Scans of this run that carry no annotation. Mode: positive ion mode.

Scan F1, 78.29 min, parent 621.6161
603.583:100 347.379:63 612.724:47 239.277:44 297.327:31 604.553:30 520.379:26 169.185:25 155.130:25 575.523:24 197.171:24 565.360:23 557.443:23 353.250:21

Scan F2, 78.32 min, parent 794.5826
653.577:100 183.987:59 523.497:56 735.656:25 549.492:24 521.524:22 777.648:15 537.510:12 551.576:12 495.442:12 509.581:8 577.571:6 535.531:6 776.165:5

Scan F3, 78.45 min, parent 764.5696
184.072:100 102.127:46 185.076:23 186.078:13 345.753:6 387.295:6 454.416:5 558.944:5

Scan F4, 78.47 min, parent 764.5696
623.593:100 493.416:28 184.052:24 705.621:24 378.306:14 579.669:13 746.636:12 387.350:11 521.503:10 404.430:10 756.002:8 747.870:6 688.624:6 625.868:5

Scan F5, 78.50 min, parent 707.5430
184.013:100 185.075:22 689.806:21 583.633:9 581.485:8 647.741:5 690.887:5 566.556:3 580.534:3 651.577:3 335.324:3 652.597:3 411.355:2 266.330:2

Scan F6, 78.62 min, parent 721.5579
184.008:100 595.470:72 661.573:70 606.512:53 704.600:48 597.671:26 703.916:20 686.573:7 185.205:7 482.492:7 580.640:6 585.279:6 598.526:6 687.726:6

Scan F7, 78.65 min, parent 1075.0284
689.703:100 775.760:31 661.659:20 691.679:10 663.658:8 717.730:8 801.896:6 1058.067:4

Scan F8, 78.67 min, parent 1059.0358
1041.395:100 1042.197:29 923.686:28 1013.352:27 1040.495:25 743.872:25 689.688:22 625.169:20 841.433:20 974.902:20 730.117:18 933.950:17 759.836:16 782.252:14

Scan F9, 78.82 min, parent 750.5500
364.254:100 390.269:86 387.270:43 732.649:38 392.373:35 361.335:24 609.641:14 359.281:10 626.585:8 365.289:8 707.615:5 366.297:3 184.126:3 386.239:3

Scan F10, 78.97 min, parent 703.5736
184.008:100 685.577:26 364.220:17 365.297:14 340.293:6 339.333:5 605.609:4 686.674:3 695.184:3 391.399:2

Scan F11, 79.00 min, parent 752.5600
392.309:100 361.296:26 734.607:22 364.272:17 389.371:9 611.629:6 709.531:4 390.397:3 693.587:3 628.578:3

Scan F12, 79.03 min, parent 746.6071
605.581:100 184.024:63 703.524:24 704.537:4 184.915:3 728.921:3 606.611:2 728.141:2

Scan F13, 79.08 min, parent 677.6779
660.456:100 393.471:80 617.514:75 325.249:67 183.183:60 267.333:56 659.638:54 337.341:45 375.422:38 621.633:37 253.266:36 155.068:33 169.139:31 225.256:29

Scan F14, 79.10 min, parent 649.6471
631.641:100 632.670:37 239.210:30 393.438:29 337.374:18 281.294:17 169.168:17 211.230:15 155.134:15 384.350:12 183.226:12 297.335:11 225.216:10 633.539:10

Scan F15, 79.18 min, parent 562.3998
545.317:100 544.511:60 419.346:58 553.816:45 255.196:32 426.130:28 307.178:23 279.330:21 530.399:20 151.143:20 135.091:19 518.207:19 354.377:17 195.076:16

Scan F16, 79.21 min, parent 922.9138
577.620:100 837.751:45 905.777:44 649.763:40 904.633:35 640.662:26 523.491:24 603.529:20 662.642:17 283.151:16 651.669:14 663.690:13 897.192:11 887.823:11

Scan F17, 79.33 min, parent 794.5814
653.562:100 183.978:45 523.487:45 735.530:35 521.524:32 549.587:26 535.522:14 495.580:12 537.537:12 777.610:10 457.281:10 776.751:8 551.571:8 459.244:5

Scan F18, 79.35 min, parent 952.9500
935.853:100 605.580:61 607.472:29 651.631:25 653.534:15 934.981:9 679.624:8 794.530:7 693.642:7 667.744:7 603.697:7 832.766:7 754.375:7 724.507:6

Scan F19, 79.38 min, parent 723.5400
599.527:100 664.602:20 706.616:12 608.564:8 705.823:7 597.463:7 625.674:6 364.274:6 577.669:6 600.452:5 359.339:3 363.324:3 575.360:3 360.272:3

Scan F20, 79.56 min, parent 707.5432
183.997:100 184.998:14 581.474:12 689.701:10 561.685:6 266.299:3 583.580:3 293.194:3 155.088:2 537.519:2 643.798:2 647.596:2 317.726:2 580.399:2

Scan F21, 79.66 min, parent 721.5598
184.014:100 661.554:88 704.629:57 595.419:56 606.475:40 597.553:28 469.234:15 703.753:14 185.070:10 623.632:9 594.316:7 479.500:6 592.605:5 536.653:4

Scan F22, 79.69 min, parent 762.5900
184.024:100 185.056:23 577.639:16 186.038:11 621.545:6 378.363:6 744.647:6 497.533:3 719.578:3 745.725:2 505.310:2

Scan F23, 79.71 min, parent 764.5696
623.616:100 378.384:50 183.981:48 746.478:36 705.542:30 579.613:28 493.530:23 465.431:17 387.343:17 729.491:15 627.759:15 521.503:15 747.666:10 613.703:9

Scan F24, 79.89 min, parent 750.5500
364.324:100 390.287:77 387.264:52 732.647:31 392.298:30 361.284:19 359.296:13 609.618:9 365.254:9 626.746:5 707.646:4 733.745:3 391.411:3 292.354:2

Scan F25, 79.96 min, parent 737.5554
263.263:100 601.628:54 719.590:39 613.684:29 663.644:25 379.328:24 184.066:18 678.498:17 720.633:16 520.165:16 702.837:16 301.141:15 475.320:14 591.627:12

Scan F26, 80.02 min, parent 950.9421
933.870:100 605.602:70 677.773:50 603.792:32 932.904:32 651.646:26 551.503:22 691.776:20 865.604:16 678.801:14 311.305:14 313.203:13 793.787:12 892.664:12

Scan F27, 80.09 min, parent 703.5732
184.031:100 685.657:22 364.277:17 365.312:13 339.268:4 605.580:3 695.253:3 686.504:3 606.620:3 340.359:3

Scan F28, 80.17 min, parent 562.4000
544.685:100 545.622:44 526.446:22 221.200:19 311.240:19 279.275:15 322.392:14 312.317:13 432.337:13 504.314:11 326.041:11 255.250:10 474.556:10 502.316:10

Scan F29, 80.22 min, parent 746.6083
605.605:100 184.039:71 703.479:21 704.608:5 728.301:3

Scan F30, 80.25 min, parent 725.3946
666.583:100 364.318:92 365.247:55 351.344:36 707.513:35 708.426:23 362.287:21 361.264:19 627.702:11 601.504:9 682.579:8 333.411:8 340.072:5 519.282:4

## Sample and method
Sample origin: Homo sapiens
Mass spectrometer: LTQ Orbitrap Velos
Preparation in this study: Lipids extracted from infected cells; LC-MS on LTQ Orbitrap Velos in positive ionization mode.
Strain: 2B4
Material: cells
Dose: MOI 5
Treatment: mock infection
Method: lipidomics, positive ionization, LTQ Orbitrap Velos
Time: 24 h post-infection
Dataset: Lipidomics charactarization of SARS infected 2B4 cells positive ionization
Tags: proteomics
